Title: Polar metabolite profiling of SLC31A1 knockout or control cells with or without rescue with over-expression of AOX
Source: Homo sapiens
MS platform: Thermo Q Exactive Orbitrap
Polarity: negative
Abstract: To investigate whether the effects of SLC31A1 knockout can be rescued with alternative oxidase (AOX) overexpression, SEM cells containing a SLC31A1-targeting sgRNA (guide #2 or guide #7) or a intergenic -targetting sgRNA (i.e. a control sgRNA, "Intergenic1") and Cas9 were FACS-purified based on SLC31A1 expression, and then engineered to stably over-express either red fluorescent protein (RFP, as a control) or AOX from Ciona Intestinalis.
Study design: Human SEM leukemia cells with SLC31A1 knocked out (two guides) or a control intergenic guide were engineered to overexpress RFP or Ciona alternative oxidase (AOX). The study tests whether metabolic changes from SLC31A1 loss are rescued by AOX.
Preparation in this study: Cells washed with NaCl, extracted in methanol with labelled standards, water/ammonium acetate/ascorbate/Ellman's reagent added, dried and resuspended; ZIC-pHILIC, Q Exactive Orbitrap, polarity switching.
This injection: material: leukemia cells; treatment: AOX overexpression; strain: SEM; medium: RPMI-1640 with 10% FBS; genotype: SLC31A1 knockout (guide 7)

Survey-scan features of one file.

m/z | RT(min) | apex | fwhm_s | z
451.074 | 11.00 | 7.7e5 | 15 | 1
357.047 | 11.00 | 1.9e5 | 12 | -
360.106 | 11.00 | 9.5e4 | 9 | -
263.041 | 11.00 | 3.1e5 | 21 | -
197.977 | 11.00 | 2.5e5 | 21 | -
477.069 | 11.00 | 2.1e5 | 9 | -
198.061 | 11.00 | 1.3e5 | 41 | -
170.010 | 11.00 | 8.2e4 | 12 | -
88.988 | 11.03 | 1.6e6 | 8 | -
135.025 | 11.03 | 5.2e5 | 12 | -
343.079 | 11.03 | 9.0e4 | 9 | -
228.997 | 11.05 | 5.5e5 | 41 | -
153.991 | 11.05 | 1.8e5 | 8 | -
257.982 | 11.05 | 1.4e5 | 5 | -
391.034 | 11.05 | 1.3e5 | 30 | -
177.041 | 11.05 | 1.3e5 | 15 | -
174.041 | 11.05 | 1.0e5 | 54 | -
237.026 | 11.05 | 9.9e4 | 20 | -
100.986 | 11.05 | 9.4e4 | 9 | -
135.046 | 11.05 | 8.6e4 | 11 | -
422.978 | 11.07 | 8.8e4 | 11 | -
295.032 | 11.08 | 1.2e5 | 6 | -
119.003 | 11.08 | 8.5e4 | 8 | -
285.074 | 11.10 | 9.3e4 | 13 | -
334.012 | 11.10 | 1.3e6 | 11 | -
246.991 | 11.10 | 4.4e5 | 9 | -
108.004 | 11.10 | 3.4e5 | 6 | -
303.085 | 11.10 | 3.3e5 | 12 | -
468.069 | 11.10 | 2.5e5 | 11 | -
135.072 | 11.10 | 2.0e5 | 9 | -
206.031 | 11.10 | 1.4e5 | 17 | -
198.062 | 11.10 | 1.2e5 | 8 | -
337.012 | 11.10 | 1.2e5 | 10 | -
368.979 | 11.10 | 1.0e5 | 13 | 1
245.995 | 11.12 | 1.2e5 | 8 | -
149.010 | 11.13 | 7.9e5 | 14 | -
263.023 | 11.13 | 3.1e5 | 11 | -
184.987 | 11.13 | 2.7e5 | 14 | -
235.047 | 11.13 | 2.2e5 | 15 | -
422.039 | 11.13 | 1.4e5 | 11 | -
262.026 | 11.13 | 1.1e5 | 6 | -
154.048 | 11.13 | 8.3e4 | 17 | -
336.011 | 11.16 | 5.0e5 | 12 | -
343.033 | 11.16 | 4.1e5 | 20 | -
365.019 | 11.16 | 1.9e5 | 6 | -
119.035 | 11.16 | 1.4e5 | 8 | -
435.116 | 11.16 | 1.0e5 | 28 | -
290.022 | 11.16 | 9.5e4 | 11 | -
87.045 | 11.16 | 8.7e4 | 17 | -
525.056 | 11.16 | 8.5e4 | 11 | -
291.018 | 11.18 | 2.6e5 | 14 | -
402.013 | 11.18 | 1.2e6 | 15 | 1
123.057 | 11.18 | 9.7e4 | 20 | -
265.058 | 11.20 | 2.8e5 | 14 | -
99.009 | 11.21 | 8.1e5 | 18 | -
87.009 | 11.21 | 5.4e5 | 8 | -
112.988 | 11.21 | 4.2e5 | 12 | -
127.999 | 11.21 | 1.3e5 | 81 | -
135.038 | 11.21 | 1.1e5 | 8 | -
336.078 | 11.21 | 1.0e5 | 10 | -
239.005 | 11.21 | 9.4e4 | 18 | -
172.959 | 11.21 | 8.2e4 | 18 | -
197.978 | 11.23 | 2.9e5 | 28 | -
153.991 | 11.23 | 2.3e5 | 28 | -
198.000 | 11.23 | 1.3e5 | 18 | -
365.038 | 11.25 | 2.7e5 | 11 | 1
495.046 | 11.25 | 1.2e5 | 6 | -
483.046 | 11.26 | 5.4e5 | 7 | 1
339.059 | 11.26 | 4.5e5 | 21 | -
291.054 | 11.26 | 1.9e5 | 14 | -
168.982 | 11.26 | 1.8e5 | 12 | -
395.029 | 11.26 | 1.7e5 | 8 | -
482.049 | 11.26 | 1.3e5 | 8 | -
78.959 | 11.26 | 1.3e5 | 11 | -
185.987 | 11.26 | 1.3e5 | 18 | -
286.030 | 11.26 | 1.1e5 | 6 | -
292.069 | 11.26 | 1.1e5 | 26 | -
179.021 | 11.26 | 1.1e5 | 20 | -
541.088 | 11.26 | 1.1e5 | 18 | -
188.021 | 11.26 | 9.3e4 | 29 | -
264.074 | 11.26 | 9.1e4 | 11 | -
154.004 | 11.28 | 2.2e5 | 24 | -
170.010 | 11.28 | 1.1e5 | 9 | -
744.090 | 11.28 | 1.0e5 | 11 | -
149.046 | 11.28 | 9.2e4 | 24 | -
439.075 | 11.28 | 8.9e4 | 27 | 1
152.036 | 11.28 | 8.1e4 | 11 | -
285.027 | 11.31 | 7.1e5 | 14 | -
424.044 | 11.31 | 7.1e5 | 10 | -
193.036 | 11.31 | 3.6e5 | 14 | -
439.036 | 11.31 | 2.4e5 | 9 | -
426.072 | 11.31 | 1.4e5 | 28 | -
157.015 | 11.31 | 1.3e5 | 9 | -
241.037 | 11.31 | 1.1e5 | 17 | -
336.028 | 11.31 | 1.0e5 | 10 | -
441.001 | 11.31 | 8.4e4 | 9 | -
353.055 | 11.31 | 8.3e4 | 15 | -
171.031 | 11.31 | 7.9e4 | 9 | -
337.024 | 11.33 | 3.7e5 | 9 | -
485.061 | 11.33 | 3.4e5 | 9 | 1
